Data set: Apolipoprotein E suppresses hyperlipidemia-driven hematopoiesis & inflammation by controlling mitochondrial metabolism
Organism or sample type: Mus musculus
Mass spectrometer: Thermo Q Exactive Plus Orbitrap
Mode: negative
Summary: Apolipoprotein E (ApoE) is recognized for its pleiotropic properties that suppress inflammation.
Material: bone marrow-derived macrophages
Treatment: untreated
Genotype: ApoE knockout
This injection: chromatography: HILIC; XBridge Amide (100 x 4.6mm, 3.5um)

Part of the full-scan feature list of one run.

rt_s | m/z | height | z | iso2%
513 | 116.9286 | 4.4e5 | - | -
513 | 211.0284 | 4.1e5 | - | -
513 | 146.0824 | 2.2e5 | - | -
513 | 197.0127 | 2.1e5 | - | -
513 | 274.0607 | 1.9e5 | - | -
513 | 255.9962 | 1.5e5 | - | -
513 | 217.1082 | 1.4e5 | - | -
513 | 94.9806 | 1.3e5 | - | -
513 | 89.0286 | 9.2e4 | - | -
513 | 301.1295 | 8.4e4 | - | -
513 | 330.0404 | 7.3e4 | - | -
513 | 217.0831 | 7.0e4 | - | -
513 | 296.0521 | 5.9e4 | - | -
513 | 319.1277 | 5.7e4 | - | -
515 | 123.9021 | 5.1e5 | - | -
515 | 138.9877 | 3.8e5 | - | -
515 | 229.1081 | 3.8e5 | - | -
515 | 328.1172 | 2.9e5 | - | -
515 | 116.0384 | 2.6e5 | - | -
515 | 117.0688 | 2.6e5 | - | -
515 | 217.0717 | 2.5e5 | - | -
515 | 174.0305 | 2.5e5 | - | -
515 | 245.1392 | 2.3e5 | - | -
515 | 116.0259 | 2.2e5 | - | -
515 | 257.0548 | 2.2e5 | - | -
515 | 116.0659 | 2.0e5 | - | -
515 | 286.9121 | 1.6e5 | - | -
515 | 116.3312 | 1.3e5 | - | -
515 | 115.8142 | 1.3e5 | - | -
515 | 192.0017 | 8.7e4 | - | -
515 | 185.0457 | 7.3e4 | - | -
515 | 333.0916 | 7.1e4 | - | -
515 | 215.0560 | 7.1e4 | - | -
515 | 116.0626 | 7.1e4 | - | -
515 | 259.0517 | 6.6e4 | - | -
515 | 163.0243 | 6.5e4 | - | -
515 | 288.9091 | 6.4e4 | - | -
515 | 211.0013 | 5.2e4 | - | -
515 | 151.0400 | 4.2e4 | - | -
516 | 214.0489 | 1.1e6 | - | -
